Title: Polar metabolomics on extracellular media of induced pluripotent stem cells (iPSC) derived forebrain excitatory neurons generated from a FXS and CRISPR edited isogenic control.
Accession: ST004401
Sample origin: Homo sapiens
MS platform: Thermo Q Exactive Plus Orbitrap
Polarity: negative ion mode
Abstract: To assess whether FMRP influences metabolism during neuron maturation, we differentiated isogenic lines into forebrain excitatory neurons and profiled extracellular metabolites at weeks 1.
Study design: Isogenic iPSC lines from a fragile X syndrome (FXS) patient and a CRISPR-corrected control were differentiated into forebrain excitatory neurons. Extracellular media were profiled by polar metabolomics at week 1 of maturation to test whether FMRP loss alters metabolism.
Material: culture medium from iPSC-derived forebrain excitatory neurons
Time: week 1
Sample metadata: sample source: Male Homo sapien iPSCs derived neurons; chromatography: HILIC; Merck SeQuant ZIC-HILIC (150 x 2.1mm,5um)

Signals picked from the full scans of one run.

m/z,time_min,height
127.075,6.28,3.1e4
71.012,6.28,3.0e4
136.039,6.28,2.9e4
167.107,6.31,4.2e4
116.927,6.33,1.7e5
194.905,6.33,8.2e4
175.024,6.33,3.9e4
312.172,6.33,3.1e4
263.077,6.33,8.0e4
74.992,6.35,8.1e4
274.023,6.35,5.1e4
180.957,6.35,4.8e4
131.060,6.35,4.7e4
174.954,6.35,3.4e4
188.939,6.35,3.3e4
254.080,6.35,3.0e4
151.070,6.35,2.9e4
215.067,6.38,1.3e5
162.959,6.38,1.2e5
243.062,6.38,9.1e4
156.942,6.38,7.1e4
90.932,6.38,4.0e4
103.039,6.38,3.9e4
160.039,6.38,3.5e4
222.915,6.38,3.3e4
205.092,6.38,3.2e4
262.908,6.38,3.1e4
228.932,6.40,7.3e4
206.046,6.40,6.2e4
173.957,6.40,5.9e4
94.971,6.40,4.2e4
144.066,6.40,3.3e4
135.049,6.40,3.3e4
153.066,6.40,3.2e4
154.086,6.43,6.0e4
281.108,6.43,5.6e4
126.019,6.43,5.5e4
100.003,6.43,5.0e4
122.966,6.43,4.8e4
157.086,6.43,4.2e4
94.037,6.43,4.1e4
178.073,6.43,4.1e4
312.012,6.43,3.7e4
139.014,6.43,3.6e4
206.068,6.43,3.3e4
304.034,6.43,3.3e4
169.040,6.43,3.1e4
171.040,6.45,5.7e4
184.097,6.45,3.5e4
188.082,6.45,3.1e4
154.946,6.47,2.1e5
100.984,6.47,6.7e4
129.018,6.47,4.4e4
119.035,6.47,4.2e4
124.039,6.47,4.1e4
217.072,6.50,1.4e5
141.020,6.50,6.7e4
168.049,6.50,5.0e4
201.049,6.50,4.9e4
94.003,6.52,1.9e5
117.020,6.52,1.5e5
141.066,6.52,6.0e4
187.081,6.52,5.3e4
136.014,6.52,5.1e4
106.036,6.52,5.0e4
231.107,6.52,5.0e4
192.077,6.52,4.8e4
84.027,6.52,4.5e4
126.030,6.52,4.5e4
149.082,6.52,4.3e4
72.008,6.52,4.2e4
238.870,6.52,4.1e4
106.048,6.52,3.9e4
134.054,6.52,3.8e4
125.071,6.52,3.6e4
195.067,6.52,3.5e4
110.071,6.52,3.2e4
230.032,6.52,2.9e4
255.133,6.55,2.2e5
142.086,6.55,1.4e5
325.185,6.55,1.1e5
79.956,6.55,7.2e4
150.041,6.55,5.9e4
130.091,6.55,5.8e4
208.934,6.55,5.6e4
164.057,6.55,3.8e4
103.039,6.55,3.7e4
174.061,6.57,9.4e4
115.003,6.57,4.5e4
116.065,6.59,1.4e5
116.079,6.59,8.2e4
265.148,6.59,6.8e4
236.124,6.59,4.2e4
123.901,6.59,4.0e4
254.047,6.59,3.5e4
257.176,6.59,2.9e4
228.089,6.62,2.0e5
119.060,6.62,1.9e5
243.100,6.62,1.4e5
220.083,6.62,1.3e5
